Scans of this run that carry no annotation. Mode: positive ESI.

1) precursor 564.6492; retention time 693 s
137.090/13.7 155.203/15.3 241.108/11.6 243.940/12.9 289.102/15.0 299.281/13.2 383.818/11.3 510.290/12.1 561.362/20.3 564.644/100.0

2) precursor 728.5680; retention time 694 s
121.097/30.7 337.268/82.9 338.266/30.7 339.285/100.0 340.289/33.7 391.277/43.2 709.385/36.3 710.389/29.1 711.373/54.8 712.386/40.6

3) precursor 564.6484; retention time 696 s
139.007/16.5 177.103/21.5 213.140/15.6 278.794/17.1 298.270/15.6 312.321/25.0 330.336/15.0 539.958/18.8 562.287/15.0 564.640/100.0

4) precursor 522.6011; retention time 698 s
128.016/9.7 156.978/7.6 223.065/8.3 242.246/8.1 251.142/9.9 266.274/9.2 357.139/9.2 386.285/10.2 488.281/9.9 522.598/100.0

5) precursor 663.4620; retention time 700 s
228.091/25.7 296.986/39.8 495.264/100.0 495.323/23.5 496.267/24.6 551.330/93.8 552.327/61.6 607.391/59.4 608.404/63.4 663.452/27.9

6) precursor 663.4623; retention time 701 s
231.112/8.8 357.219/11.5 479.568/9.1 495.258/64.2 496.270/11.0 551.330/100.0 552.329/37.1 607.388/33.3 608.394/29.5 609.393/24.7

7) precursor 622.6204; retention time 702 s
227.205/61.8 298.088/71.6 311.294/100.0 338.343/74.1 367.325/66.6 399.194/67.9 519.322/76.5 579.341/67.9 601.495/69.1 620.903/74.1

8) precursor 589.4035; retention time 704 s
177.113/13.8 217.097/13.8 231.051/13.3 255.230/12.1 284.288/13.1 306.169/15.0 454.965/12.6 586.357/12.1 586.622/13.8 589.395/100.0

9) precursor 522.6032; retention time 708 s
129.987/84.9 253.025/84.9 301.060/83.0 319.947/94.3 325.831/96.2 389.232/88.7 396.076/86.8 409.173/100.0 519.259/84.9 520.277/90.6

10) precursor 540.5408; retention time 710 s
135.113/57.5 238.745/43.3 284.291/65.0 311.292/39.2 401.272/39.2 451.227/43.3 480.806/40.0 522.530/100.0 537.619/79.2 538.309/48.3

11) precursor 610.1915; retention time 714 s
147.061/23.9 221.079/28.6 241.083/25.4 299.057/32.9 355.069/100.0 356.067/51.1 357.070/45.7 358.069/33.2 400.982/26.1 415.030/27.5

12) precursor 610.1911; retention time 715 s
149.040/100.0 221.080/56.8 239.089/91.6 285.006/31.9 299.060/26.7 355.065/54.9 356.061/32.6 357.060/36.3 415.057/25.6 420.993/25.6

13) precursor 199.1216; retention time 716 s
142.066/34.9 143.067/50.0 167.066/38.0 168.074/100.0 169.072/55.4 170.089/47.0 183.087/89.7 184.096/74.1 185.115/78.9 199.120/65.0

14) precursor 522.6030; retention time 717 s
209.114/16.7 296.318/15.4 326.967/16.7 344.227/15.4 448.092/18.3 457.810/17.3 487.245/21.6 501.324/17.3 520.453/15.7 522.596/100.0

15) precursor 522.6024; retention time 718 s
122.089/13.9 129.978/15.6 133.083/15.0 169.969/13.9 267.112/15.9 278.116/17.4 333.177/17.1 497.149/13.9 519.377/13.9 522.600/100.0

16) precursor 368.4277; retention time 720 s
95.075/73.0 148.120/64.7 151.145/67.1 191.017/56.5 268.274/36.5 269.164/40.0 282.309/41.2 294.185/42.4 322.142/62.4 324.323/100.0

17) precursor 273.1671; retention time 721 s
98.865/73.3 107.078/81.7 217.126/71.6 232.117/75.0 244.835/75.0 246.110/75.0 256.152/100.0 258.116/96.7 259.099/73.3 259.133/75.0

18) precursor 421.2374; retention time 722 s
129.982/100.0 130.162/86.0 146.977/81.3 171.063/98.5 210.081/81.3 321.139/84.4 354.015/93.8 363.170/81.3 384.041/78.2 419.281/86.0

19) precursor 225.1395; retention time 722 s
87.932/48.4 158.090/55.5 170.084/44.5 178.068/49.2 195.087/73.4 196.102/51.6 197.076/50.0 209.119/50.0 210.107/62.5 211.119/100.0

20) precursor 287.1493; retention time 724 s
95.076/64.5 113.056/73.3 120.073/73.3 148.069/65.6 165.084/71.1 172.090/66.7 175.070/61.1 269.109/65.6 274.151/67.8 285.133/100.0

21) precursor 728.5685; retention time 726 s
107.965/30.2 133.081/29.8 184.070/29.8 325.030/29.3 337.271/69.8 339.284/100.0 340.282/97.1 685.429/36.6 686.443/41.5 687.431/44.9

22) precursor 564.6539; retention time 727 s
118.953/91.8 122.014/93.4 156.126/80.3 193.129/83.6 202.135/82.0 226.953/77.0 236.784/88.5 283.286/90.2 445.308/100.0 499.903/83.6

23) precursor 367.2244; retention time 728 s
94.038/33.7 129.980/40.6 267.162/48.5 305.070/37.6 307.138/41.6 324.326/100.0 340.174/55.5 353.221/38.6 365.173/40.6 365.215/41.6

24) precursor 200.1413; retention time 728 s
142.069/21.7 144.080/24.0 158.089/31.5 168.072/32.2 169.069/78.3 170.084/33.3 171.093/22.5 173.102/22.9 183.090/34.1 184.095/100.0

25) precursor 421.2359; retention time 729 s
146.974/87.0 176.999/45.5 201.121/38.2 203.041/43.9 221.048/55.3 256.301/48.0 282.138/43.1 290.187/41.5 321.143/100.0 353.127/45.5

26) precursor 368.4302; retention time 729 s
107.078/83.6 155.143/86.6 194.082/65.7 199.120/73.2 206.992/65.7 232.978/100.0 239.208/68.7 267.159/77.6 268.978/77.6 351.316/82.1

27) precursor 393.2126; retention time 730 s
111.068/80.0 173.001/67.7 250.975/100.0 271.159/64.6 293.203/64.6 328.310/67.7 373.166/69.2 390.245/66.1 391.209/78.4 391.256/63.1

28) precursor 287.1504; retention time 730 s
59.072/76.2 146.057/76.2 154.886/87.3 177.071/87.3 213.131/100.0 238.105/88.9 241.095/74.6 244.102/82.5 271.143/96.8 273.109/98.4

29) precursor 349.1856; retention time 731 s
111.061/39.5 127.061/37.7 138.972/57.0 155.096/39.5 192.138/49.1 259.074/43.0 259.167/38.6 294.755/40.4 303.179/44.7 349.180/100.0

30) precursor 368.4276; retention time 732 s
111.107/25.7 148.066/34.9 250.241/22.3 311.115/34.9 324.327/100.0 325.323/25.7 339.782/32.6 354.194/23.4 366.117/22.9 366.204/54.3

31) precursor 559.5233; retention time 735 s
157.117/10.8 219.210/10.6 259.230/11.3 298.222/11.0 381.246/11.7 411.204/12.6 499.333/11.3 534.695/12.9 557.437/14.0 559.516/100.0

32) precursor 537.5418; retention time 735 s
207.035/17.6 281.289/27.2 281.327/15.3 282.276/100.0 283.281/28.0 299.060/16.6 299.301/23.8 311.297/21.5 359.248/15.0 452.241/15.8

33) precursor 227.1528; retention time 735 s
99.968/53.4 169.075/83.2 170.081/78.6 179.968/49.6 185.099/75.6 195.095/71.8 197.105/80.9 209.101/73.3 210.109/100.0 211.115/77.9

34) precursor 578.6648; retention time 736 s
134.997/87.5 227.148/100.0 229.192/70.3 235.137/59.4 240.966/62.5 286.012/67.2 354.280/79.7 358.102/89.0 396.812/62.5 409.173/76.5

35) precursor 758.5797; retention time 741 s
117.898/24.7 133.081/23.4 159.131/25.5 184.069/100.0 267.151/22.6 273.181/23.8 312.182/23.4 504.142/27.7 614.551/32.3 758.572/30.2

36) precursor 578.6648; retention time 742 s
230.148/12.1 265.184/12.3 325.096/11.6 347.141/11.0 393.174/11.4 506.288/11.9 535.634/13.2 537.592/14.3 576.380/12.7 578.657/100.0

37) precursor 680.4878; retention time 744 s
239.089/28.1 341.016/24.9 355.067/100.0 356.077/20.8 359.025/57.0 360.027/33.5 429.086/84.9 430.090/27.1 474.999/21.6 489.052/25.7

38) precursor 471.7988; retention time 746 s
138.049/55.5 172.114/100.0 172.134/60.9 360.879/51.1 364.319/77.2 365.097/51.1 413.219/47.8 415.309/56.5 453.342/44.6 469.306/51.1

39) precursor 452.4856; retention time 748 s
85.989/22.6 127.104/20.5 188.152/18.8 256.257/19.7 258.005/21.8 284.293/26.9 353.274/17.9 382.895/20.9 450.242/19.7 452.482/100.0

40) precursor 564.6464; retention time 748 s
149.041/30.2 172.103/25.8 226.942/32.1 236.252/35.2 251.168/36.5 264.265/100.0 264.288/44.7 283.273/27.7 295.870/26.4 530.229/31.4

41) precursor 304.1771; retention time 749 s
104.911/18.4 113.053/100.0 137.000/18.8 146.052/19.7 158.182/21.7 187.063/22.5 212.238/19.3 287.150/20.1 287.177/19.3 302.273/23.8

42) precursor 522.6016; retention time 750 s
122.096/22.6 153.047/18.2 179.017/22.6 238.142/20.6 255.238/19.8 295.138/21.8 385.192/21.0 420.348/20.2 425.220/19.4 522.598/100.0

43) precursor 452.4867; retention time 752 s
116.967/67.0 123.094/52.8 227.199/56.1 278.186/49.5 279.195/51.7 284.292/100.0 316.160/48.4 377.182/57.2 410.164/53.9 449.284/48.4

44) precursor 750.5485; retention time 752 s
164.003/37.2 184.068/100.0 185.069/27.1 239.133/22.2 279.155/20.6 281.687/20.3 339.289/19.4 363.286/20.6 708.508/24.9 709.389/28.0

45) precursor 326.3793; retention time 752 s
177.118/28.6 186.220/26.5 187.217/25.9 211.887/25.4 252.076/29.6 255.223/25.9 295.230/33.3 310.186/37.0 313.164/28.1 326.375/100.0

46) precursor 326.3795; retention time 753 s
107.959/27.9 121.095/33.5 186.217/100.0 212.873/30.2 234.868/25.7 278.175/32.4 281.100/26.8 311.150/27.9 312.161/40.2 324.173/25.1

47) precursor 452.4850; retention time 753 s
133.085/76.9 148.811/72.3 149.014/66.2 153.083/93.9 175.020/80.0 270.992/76.9 283.259/98.5 307.155/69.2 323.214/100.0 450.453/72.3

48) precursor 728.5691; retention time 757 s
139.066/23.2 207.201/22.1 247.244/21.0 289.288/23.5 337.272/100.0 338.272/26.5 339.283/67.3 340.285/56.2 392.290/51.5 587.537/21.7

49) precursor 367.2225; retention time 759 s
165.018/64.3 251.287/50.0 263.170/54.8 267.178/77.4 275.069/60.7 278.734/51.2 306.096/59.5 320.153/69.0 324.320/100.0 347.179/64.3

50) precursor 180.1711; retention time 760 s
94.021/32.0 116.965/30.2 120.073/34.9 121.089/22.7 122.087/30.8 124.074/23.8 124.109/7.0 134.090/23.3 136.105/100.0 137.105/33.7

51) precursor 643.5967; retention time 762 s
121.008/88.9 137.002/94.4 139.000/58.3 177.113/62.1 205.102/54.6 320.705/59.3 374.298/75.9 391.302/100.0 392.309/70.4 497.349/62.9

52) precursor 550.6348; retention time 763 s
205.136/5.7 285.003/6.6 313.181/12.7 445.271/6.8 453.296/5.6 530.142/7.3 548.279/5.3 548.619/7.1 548.870/6.2 550.627/100.0

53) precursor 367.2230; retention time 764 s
104.065/76.3 122.015/58.7 136.976/67.5 156.980/61.2 175.067/75.0 179.150/72.5 184.881/66.3 193.074/68.8 197.040/60.0 324.323/100.0

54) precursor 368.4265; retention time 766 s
136.104/56.3 174.991/48.2 228.169/42.7 281.043/40.9 324.334/100.0 325.145/43.6 326.323/46.4 339.162/45.4 343.135/48.2 364.980/53.6

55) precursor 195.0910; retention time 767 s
109.058/26.5 119.070/24.6 121.021/21.6 150.041/21.6 150.122/78.4 151.050/31.3 179.062/22.4 181.082/41.8 182.091/33.6 195.088/100.0

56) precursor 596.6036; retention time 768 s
145.118/26.6 188.097/28.4 294.168/26.6 311.295/58.5 312.320/30.6 340.348/34.1 438.300/27.5 533.018/29.2 551.965/28.8 596.597/100.0

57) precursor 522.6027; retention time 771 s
107.064/81.7 133.076/73.2 168.003/66.2 193.071/63.4 269.302/73.2 284.288/74.6 288.213/76.0 375.206/71.9 500.405/100.0 515.529/88.7

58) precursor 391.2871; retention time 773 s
121.021/100.0 123.078/93.0 175.146/86.0 185.037/82.5 197.968/91.2 202.996/86.0 252.079/73.7 345.205/94.7 359.172/82.5 389.122/82.5

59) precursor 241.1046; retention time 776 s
144.077/32.6 157.042/31.6 163.078/31.6 170.077/31.6 186.121/31.6 197.097/39.3 199.114/100.0 209.133/34.2 228.139/34.7 239.143/31.1

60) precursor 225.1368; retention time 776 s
52.915/34.4 130.948/37.8 195.089/36.7 196.098/46.1 197.104/47.2 198.108/89.5 209.118/34.4 210.109/45.6 211.122/37.8 225.136/100.0

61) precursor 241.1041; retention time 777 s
168.052/57.9 197.129/36.8 209.108/42.7 211.054/42.1 211.120/60.8 212.125/39.8 213.134/53.2 223.117/64.3 224.124/100.0 239.152/57.9

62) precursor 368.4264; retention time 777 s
157.097/22.2 252.276/22.2 267.164/50.2 268.183/28.1 268.258/25.1 285.131/24.6 324.324/41.9 325.324/22.7 352.194/29.1 368.424/100.0

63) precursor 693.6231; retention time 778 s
179.113/25.2 184.067/43.3 249.144/29.1 252.272/23.3 259.109/26.7 289.180/26.2 312.295/27.1 445.317/29.5 675.686/24.8 693.614/100.0

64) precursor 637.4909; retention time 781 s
223.133/13.3 263.191/13.3 313.177/100.0 314.177/23.3 315.182/17.7 369.218/12.9 397.271/95.5 398.281/18.4 399.098/14.4 503.918/12.9

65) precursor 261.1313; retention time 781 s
82.878/96.2 132.073/64.6 175.056/100.0 182.086/65.8 197.070/62.0 203.146/65.8 204.174/78.5 228.812/68.3 247.130/72.2 259.221/65.8

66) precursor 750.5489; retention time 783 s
122.849/36.9 164.003/74.4 184.068/100.0 273.188/36.4 330.271/38.1 337.265/43.2 387.284/46.6 707.496/54.5 708.521/59.1 748.606/39.2

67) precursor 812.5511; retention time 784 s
184.068/100.0 185.081/13.9 207.993/96.3 421.830/13.3 605.552/13.1 627.526/15.0 751.521/15.8 809.669/17.2 810.592/22.4 810.700/17.2

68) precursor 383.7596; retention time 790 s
233.134/45.9 319.192/35.6 343.190/36.1 350.778/41.2 351.276/52.0 355.258/33.9 359.279/76.0 368.278/100.0 368.788/33.1 369.283/45.5

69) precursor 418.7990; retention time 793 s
97.092/47.5 232.926/67.6 258.037/58.6 319.187/71.5 321.202/54.7 337.198/100.0 339.211/52.5 340.217/49.7 357.225/79.9 363.233/49.7

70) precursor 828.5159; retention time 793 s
184.071/41.5 387.291/18.8 477.217/36.2 492.864/18.6 497.796/20.0 498.094/19.1 546.251/33.9 712.541/18.8 741.471/100.0 825.654/21.4

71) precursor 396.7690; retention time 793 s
153.138/46.1 304.230/44.7 313.199/87.9 337.203/100.0 339.219/48.9 341.214/47.5 343.206/49.6 361.276/44.7 369.204/48.2 391.138/46.1

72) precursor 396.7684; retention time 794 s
250.933/70.4 296.301/55.6 311.188/58.3 313.212/60.2 337.202/100.0 344.223/57.4 346.215/55.6 352.283/62.9 357.222/59.3 377.785/72.2

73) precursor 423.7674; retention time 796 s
184.066/42.3 232.933/51.9 284.181/42.9 339.222/62.8 355.190/60.9 357.227/84.0 405.788/44.9 416.305/100.0 416.803/44.9 417.307/65.4

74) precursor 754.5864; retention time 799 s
184.067/100.0 339.274/35.6 363.285/45.2 507.955/37.7 531.745/46.6 564.118/37.7 573.193/41.8 606.702/37.0 611.332/37.0 614.586/38.4

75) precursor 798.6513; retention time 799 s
161.087/14.9 184.067/100.0 185.076/15.4 320.056/13.4 628.746/20.0 647.758/17.7 684.198/15.4 733.424/16.3 736.525/16.3 795.594/13.1

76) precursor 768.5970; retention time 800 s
184.070/100.0 185.067/13.5 243.176/12.5 259.996/13.3 479.846/12.2 605.051/12.2 633.422/16.4 666.341/12.7 671.842/13.8 765.574/12.5

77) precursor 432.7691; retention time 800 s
111.112/68.3 146.976/54.4 180.952/70.3 224.917/59.4 241.968/100.0 263.072/63.4 321.211/83.2 323.035/58.4 330.776/63.4 405.915/68.3

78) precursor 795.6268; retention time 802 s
124.990/19.8 184.068/100.0 250.254/19.8 419.361/26.2 606.548/84.3 607.554/29.8 607.609/24.2 608.538/19.8 646.397/25.8 658.690/21.8

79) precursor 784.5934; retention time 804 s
124.895/25.1 184.068/100.0 185.067/25.6 240.083/32.3 381.005/25.1 483.225/28.2 559.736/28.2 567.719/27.2 605.548/51.8 711.643/26.1

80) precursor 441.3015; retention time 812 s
165.959/50.0 191.116/50.9 219.015/45.4 254.143/53.7 272.130/64.8 300.000/54.6 323.930/50.9 330.867/46.3 378.834/100.0 379.845/50.0

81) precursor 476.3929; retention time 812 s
117.991/47.3 167.049/43.8 168.047/46.4 223.058/100.0 225.075/44.7 242.073/56.2 343.208/43.8 403.862/44.7 417.355/46.4 422.402/39.3

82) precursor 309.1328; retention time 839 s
74.912/31.8 121.009/70.8 122.004/67.5 133.092/35.8 135.076/34.4 152.997/33.1 153.998/33.8 161.092/100.0 166.000/35.1 177.084/31.1

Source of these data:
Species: Homo sapiens
MS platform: maXis
Study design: Longitudinal sputum samples from cystic fibrosis patients were analysed by LC-MS/MS to see how pulmonary exacerbations change the sputum metabolome. Samples come from several patients across clinical states (exacerbation, treatment, post-treatment, stable).
Material: sputum
Clinical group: cystic fibrosis
Extract: ethyl acetate then methanol
Project: Old Sputum Longitudinal
